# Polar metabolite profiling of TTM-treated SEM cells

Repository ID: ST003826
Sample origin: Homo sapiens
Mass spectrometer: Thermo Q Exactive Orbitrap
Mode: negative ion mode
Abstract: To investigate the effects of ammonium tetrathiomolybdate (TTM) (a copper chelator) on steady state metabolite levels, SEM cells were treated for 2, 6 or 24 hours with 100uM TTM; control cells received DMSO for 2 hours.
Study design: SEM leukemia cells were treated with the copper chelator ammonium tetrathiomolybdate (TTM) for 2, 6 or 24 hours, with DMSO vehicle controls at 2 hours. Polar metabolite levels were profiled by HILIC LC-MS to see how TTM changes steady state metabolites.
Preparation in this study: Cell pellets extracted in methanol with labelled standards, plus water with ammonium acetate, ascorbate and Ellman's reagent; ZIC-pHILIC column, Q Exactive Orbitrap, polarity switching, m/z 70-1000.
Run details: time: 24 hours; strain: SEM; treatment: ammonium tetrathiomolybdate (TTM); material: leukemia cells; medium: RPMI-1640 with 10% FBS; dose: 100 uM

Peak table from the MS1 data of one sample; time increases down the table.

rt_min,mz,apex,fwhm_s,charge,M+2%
1.37,865.506,7.2e5,10,1,-
1.37,760.517,7.1e5,17,1,34
1.37,810.531,6.5e5,13,1,-
1.37,802.562,5.2e5,13,1,-
1.37,771.521,5.1e5,9,-,-
1.37,745.504,5.0e5,10,-,-
1.37,393.768,3.2e5,8,2,-
1.37,833.519,2.8e5,9,-,-
1.37,857.522,2.5e5,10,1,-
1.37,395.389,2.2e5,9,-,-
1.37,98.398,2.1e5,15,-,-
1.39,654.303,2.9e6,12,1,6
1.39,284.259,1.6e6,12,1,-
1.39,599.500,1.5e6,9,1,10
1.39,328.285,6.4e5,9,1,-
1.39,223.028,5.2e5,21,-,-
1.39,911.567,4.9e5,15,1,-
1.39,456.273,2.4e5,10,-,-
1.39,597.484,2.3e5,8,-,-
1.39,365.342,2.3e5,16,-,-
1.41,536.503,3.1e6,10,1,6
1.41,312.290,2.9e6,10,1,-
1.41,165.040,1.3e6,12,-,-
1.41,484.305,1.3e6,10,1,-
1.41,239.059,1.0e6,21,-,-
1.41,473.282,8.1e5,14,1,-
1.41,282.280,5.5e5,8,1,-
1.41,626.272,5.5e5,12,1,-
1.41,313.078,5.5e5,12,1,-
1.41,434.308,5.4e5,13,1,-
1.41,724.529,4.6e5,23,-,-
1.41,534.487,4.4e5,12,1,-
1.41,367.358,4.1e5,16,-,-
1.41,814.562,4.0e5,10,-,-
1.41,720.499,4.0e5,29,-,-
1.41,393.373,2.7e5,13,-,-
1.41,697.293,2.3e5,6,-,-
1.41,508.472,2.2e5,6,-,-
1.41,753.566,2.2e5,10,-,-
1.43,339.199,1.4e6,14,-,-
1.43,766.543,1.3e6,36,1,-
1.43,722.515,1.2e6,29,1,-
1.43,870.589,1.0e6,35,1,-
1.43,764.526,1.0e6,20,-,-
1.43,868.574,9.9e5,30,1,-
1.43,751.551,9.3e5,41,-,-
1.43,844.574,8.3e5,29,1,-
1.43,746.512,7.6e5,14,-,-
1.43,842.558,6.9e5,20,-,-
1.43,768.557,6.2e5,43,-,-
1.43,892.572,4.9e5,23,1,-
1.43,778.562,4.9e5,35,-,-
1.43,714.510,3.3e5,9,-,-
1.43,740.525,3.2e5,12,-,-
1.43,646.615,3.1e5,13,1,-
1.43,143.915,3.1e5,12,-,-
1.43,772.526,2.8e5,12,-,-
1.45,282.251,4.2e5,26,-,-
1.45,850.611,3.1e5,58,-,-
1.45,890.584,2.1e5,14,-,-
1.47,792.542,2.4e6,33,1,-
1.47,818.557,2.4e6,26,1,-
1.47,743.544,7.0e5,40,-,-
1.47,806.593,6.4e5,44,-,-
1.47,313.238,4.9e5,18,-,-
1.47,716.524,4.5e5,38,-,-
1.47,896.601,2.5e5,9,-,-
1.47,303.232,2.4e5,23,-,-
1.47,575.993,2.1e5,8,-,-
1.49,486.994,8.5e5,38,-,-
1.49,960.511,7.4e5,10,1,30
1.49,298.942,7.1e5,13,-,-
1.49,265.147,6.2e5,8,-,-
1.49,866.557,5.1e5,18,1,-
1.49,894.588,5.0e5,18,-,-
1.49,340.203,3.4e5,24,-,-
1.51,251.165,1.4e6,25,-,-
1.51,423.019,1.4e6,18,-,-
1.51,456.963,7.7e5,13,-,-
1.51,369.980,6.3e5,10,-,-
1.51,241.217,5.7e5,28,-,-
1.51,266.031,5.5e5,22,-,-
1.51,779.566,3.6e5,9,-,-
1.51,828.576,3.2e5,29,-,-
1.51,840.542,3.0e5,14,-,-
1.51,854.595,2.9e5,21,-,-
1.51,107.991,2.8e5,21,-,-
1.51,856.609,2.5e5,47,-,-
1.53,422.966,2.3e6,25,-,-
1.53,297.152,2.1e6,18,1,-
1.53,763.564,1.9e6,40,1,-
1.53,750.548,1.8e6,41,-,-
1.53,185.968,8.6e5,28,-,-
1.53,168.966,7.9e5,17,-,-
1.53,447.133,7.8e5,17,-,-
1.53,860.612,5.5e5,30,-,-
1.53,94.225,4.8e5,10,-,-
1.53,205.159,4.6e5,30,-,-
1.53,794.552,4.2e5,32,-,-
1.53,349.030,3.7e5,10,-,-
